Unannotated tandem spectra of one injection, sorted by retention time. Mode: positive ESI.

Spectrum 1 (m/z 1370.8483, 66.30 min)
1353.1090 ... 1.00 | 1282.5780 ... 0.67 | 1311.8737 ... 0.59 | 1352.2743 ... 0.55 | 1310.2317 ... 0.55 | 1283.8300 ... 0.54 | 850.5381 ... 0.52 | 962.9562 ... 0.41 | 1136.8467 ... 0.41 | 1265.4399 ... 0.40.

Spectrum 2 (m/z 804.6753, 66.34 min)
184.0241 ... 1.00 | 185.0170 ... 0.30 | 186.0443 ... 0.13.

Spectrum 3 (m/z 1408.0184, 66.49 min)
1390.0093 ... 1.00 | 1372.9451 ... 0.66 | 1364.5848 ... 0.63 | 995.5428 ... 0.62 | 1275.4598 ... 0.56 | 770.6799 ... 0.53 | 1151.0402 ... 0.49 | 1046.5222 ... 0.47 | 1390.7903 ... 0.47 | 1216.3606 ... 0.44.

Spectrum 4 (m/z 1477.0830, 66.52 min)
875.5579 ... 1.00 | 876.5527 ... 0.81 | 601.5623 ... 0.33 | 602.5846 ... 0.28 | 877.6620 ... 0.15 | 873.5516 ... 0.15 | 874.5317 ... 0.15 | 878.5793 ... 0.11 | 899.5781 ... 0.07 | 603.7531 ... 0.06.

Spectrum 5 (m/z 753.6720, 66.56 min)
655.5267 ... 1.00 | 392.3060 ... 0.78 | 393.2932 ... 0.66 | 735.6523 ... 0.46 | 736.5648 ... 0.35 | 695.4764 ... 0.34 | 710.4967 ... 0.32 | 364.2381 ... 0.26 | 362.3187 ... 0.24 | 365.3159 ... 0.17.

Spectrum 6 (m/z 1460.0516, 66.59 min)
883.5275 ... 1.00 | 1441.5417 ... 0.93 | 882.6776 ... 0.87 | 881.3243 ... 0.80 | 859.6044 ... 0.69 | 884.8004 ... 0.67 | 865.6613 ... 0.63 | 879.7635 ... 0.58 | 803.9116 ... 0.51 | 873.2687 ... 0.50.

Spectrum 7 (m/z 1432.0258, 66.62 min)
854.5686 ... 1.00 | 853.6154 ... 0.81 | 578.5629 ... 0.32 | 1414.1002 ... 0.21 | 852.5809 ... 0.15 | 580.7837 ... 0.14 | 579.7214 ... 0.13 | 1387.6263 ... 0.11 | 550.5623 ... 0.10 | 1058.0193 ... 0.10.

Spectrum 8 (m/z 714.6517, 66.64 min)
553.5231 ... 1.00 | 441.3691 ... 0.96 | 440.3702 ... 0.91 | 525.4769 ... 0.60 | 469.4461 ... 0.47 | 552.5305 ... 0.41 | 468.4474 ... 0.36 | 439.3926 ... 0.35 | 524.5385 ... 0.29 | 497.4495 ... 0.21.

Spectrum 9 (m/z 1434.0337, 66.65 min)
1416.5298 ... 1.00 | 853.6984 ... 0.71 | 859.4456 ... 0.70 | 1415.7384 ... 0.52 | 578.8688 ... 0.51 | 854.6027 ... 0.49 | 750.7990 ... 0.44 | 1374.4935 ... 0.44 | 1424.5775 ... 0.43 | 835.6403 ... 0.40.

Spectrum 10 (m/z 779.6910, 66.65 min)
184.0728 ... 1.00 | 185.0765 ... 0.36 | 186.0771 ... 0.24 | 655.6190 ... 0.11 | 187.0803 ... 0.04 | 146.9816 ... 0.03.

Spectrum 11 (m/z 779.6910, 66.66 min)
655.6715 ... 1.00 | 681.6440 ... 0.62 | 744.5262 ... 0.58 | 184.0896 ... 0.39 | 761.6034 ... 0.32 | 762.7131 ... 0.26 | 656.7325 ... 0.24 | 719.6464 ... 0.18 | 185.0233 ... 0.14 | 186.0764 ... 0.11.

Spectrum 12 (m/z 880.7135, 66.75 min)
183.9650 ... 1.00 | 821.7511 ... 0.53 | 862.6145 ... 0.18 | 697.6572 ... 0.13 | 863.9010 ... 0.12 | 592.4138 ... 0.10 | 861.6893 ... 0.10 | 866.3756 ... 0.08 | 843.9586 ... 0.07 | 739.7955 ... 0.07.

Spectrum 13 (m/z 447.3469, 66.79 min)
289.0569 ... 1.00 | 141.0806 ... 0.59 | 307.2196 ... 0.22 | 99.1389 ... 0.12 | 429.4575 ... 0.06 | 287.1027 ... 0.03.

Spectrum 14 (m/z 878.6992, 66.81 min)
184.0048 ... 1.00 | 819.6721 ... 0.54 | 818.7195 ... 0.12 | 604.6251 ... 0.10 | 835.6680 ... 0.10 | 737.7803 ... 0.07 | 860.6805 ... 0.05 | 695.6405 ... 0.04 | 592.5613 ... 0.04.

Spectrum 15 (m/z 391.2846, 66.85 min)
294.3343 ... 1.00 | 120.9802 ... 0.26 | 279.0468 ... 0.24 | 302.9824 ... 0.23 | 373.3369 ... 0.16 | 332.8445 ... 0.13 | 222.7588 ... 0.13 | 331.2565 ... 0.12 | 363.6690 ... 0.11 | 275.2175 ... 0.05.

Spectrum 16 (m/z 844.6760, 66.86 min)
184.0385 ... 1.00 | 785.6056 ... 0.44 | 826.6782 ... 0.33 | 703.7587 ... 0.12 | 781.9611 ... 0.11 | 561.8662 ... 0.10 | 464.5656 ... 0.10 | 581.3599 ... 0.09 | 524.4680 ... 0.08 | 709.7417 ... 0.08.

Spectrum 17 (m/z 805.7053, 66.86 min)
184.0728 ... 1.00 | 185.0764 ... 0.30 | 186.0774 ... 0.25 | 187.0797 ... 0.07 | 146.9805 ... 0.04 | 623.5007 ... 0.04 | 656.9548 ... 0.03.

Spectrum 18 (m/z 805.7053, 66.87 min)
747.6603 ... 1.00 | 763.7812 ... 0.65 | 788.8964 ... 0.58 | 184.0504 ... 0.54 | 186.0534 ... 0.35 | 789.7130 ... 0.33 | 621.7714 ... 0.25 | 708.6068 ... 0.24 | 665.7418 ... 0.24 | 550.5116 ... 0.23.

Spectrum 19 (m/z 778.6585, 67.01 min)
183.9841 ... 1.00 | 654.6982 ... 0.75 | 184.9974 ... 0.35 | 760.8385 ... 0.31 | 392.3150 ... 0.14 | 743.7617 ... 0.13 | 680.6312 ... 0.11 | 186.0728 ... 0.08 | 761.6919 ... 0.08 | 735.6418 ... 0.07.

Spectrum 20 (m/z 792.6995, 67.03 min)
775.7531 ... 1.00 | 603.5610 ... 0.76 | 493.4833 ... 0.47 | 492.5114 ... 0.40 | 494.4702 ... 0.32 | 602.6520 ... 0.30 | 495.5682 ... 0.28 | 668.7488 ... 0.20 | 733.5602 ... 0.18 | 575.6823 ... 0.17.

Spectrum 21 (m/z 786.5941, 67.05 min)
503.4856 ... 1.00 | 502.5158 ... 0.86 | 184.0433 ... 0.78 | 504.6010 ... 0.63 | 264.3169 ... 0.40 | 265.2270 ... 0.31 | 768.7272 ... 0.28 | 743.5802 ... 0.24 | 769.8350 ... 0.23 | 775.6129 ... 0.23.

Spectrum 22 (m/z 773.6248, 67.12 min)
601.5563 ... 1.00 | 755.7308 ... 0.47 | 629.6440 ... 0.34 | 184.0578 ... 0.29 | 573.5424 ... 0.26 | 527.5177 ... 0.12 | 545.6038 ... 0.12 | 521.3176 ... 0.07 | 555.6177 ... 0.07 | 675.7776 ... 0.07.

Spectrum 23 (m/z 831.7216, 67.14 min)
691.6954 ... 1.00 | 183.9654 ... 0.40 | 814.7993 ... 0.20 | 690.7582 ... 0.16 | 647.6491 ... 0.13 | 689.7321 ... 0.12 | 576.6089 ... 0.11 | 773.6838 ... 0.10 | 815.7827 ... 0.08 | 185.0158 ... 0.07.

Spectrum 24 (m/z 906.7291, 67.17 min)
906.7246 ... 1.00 | 847.7074 ... 0.15 | 848.6501 ... 0.06 | 888.8015 ... 0.06 | 887.9840 ... 0.05 | 863.7227 ... 0.05 | 624.1335 ... 0.05 | 625.3774 ... 0.03 | 283.2617 ... 0.03 | 184.0675 ... 0.03.

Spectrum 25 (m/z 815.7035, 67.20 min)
184.0099 ... 1.00 | 797.7515 ... 0.29 | 476.4998 ... 0.11 | 392.2941 ... 0.09 | 393.4002 ... 0.09 | 477.4601 ... 0.07 | 185.0069 ... 0.03.

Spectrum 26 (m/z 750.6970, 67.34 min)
184.0729 ... 1.00 | 185.0765 ... 0.26 | 186.0773 ... 0.10 | 387.2883 ... 0.03.

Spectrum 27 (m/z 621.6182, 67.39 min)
309.2357 ... 1.00 | 281.2855 ... 0.85 | 225.2347 ... 0.61 | 365.3054 ... 0.49 | 169.1839 ... 0.48 | 347.4116 ... 0.45 | 239.1945 ... 0.38 | 183.1701 ... 0.38 | 297.2888 ... 0.35 | 381.4467 ... 0.34.

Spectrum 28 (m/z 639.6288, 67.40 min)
621.8375 ... 1.00 | 283.3006 ... 0.69 | 583.4122 ... 0.67 | 312.3463 ... 0.59 | 622.7100 ... 0.58 | 311.3696 ... 0.53 | 582.4710 ... 0.36 | 284.2577 ... 0.33 | 451.1133 ... 0.30 | 627.5698 ... 0.25.

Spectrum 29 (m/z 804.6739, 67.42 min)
183.9850 ... 1.00 | 184.9960 ... 0.25 | 786.7330 ... 0.21 | 186.1236 ... 0.14 | 522.6034 ... 0.10 | 761.7363 ... 0.05 | 744.5359 ... 0.04 | 718.7689 ... 0.04 | 601.8145 ... 0.03.

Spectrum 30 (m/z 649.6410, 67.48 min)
392.4244 ... 1.00 | 374.4095 ... 0.56 | 375.4282 ... 0.47 | 391.4024 ... 0.40 | 373.4451 ... 0.20 | 631.5876 ... 0.18 | 309.3806 ... 0.09 | 290.2965 ... 0.09 | 235.2624 ... 0.07 | 298.3644 ... 0.06.

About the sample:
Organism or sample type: Homo sapiens
Instrument: LTQ Orbitrap Velos
This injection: material: cultured lung cells, lipid extract; strain: Calu-3; method: lipidomics LC-MS/MS, positive mode, C18 column, LTQ Orbitrap Velos; time: 36 h; extract: MPLEx chloroform/methanol, organic phase (lipids); treatment: pandemic H1N1 influenza virus (Cal04)
Title: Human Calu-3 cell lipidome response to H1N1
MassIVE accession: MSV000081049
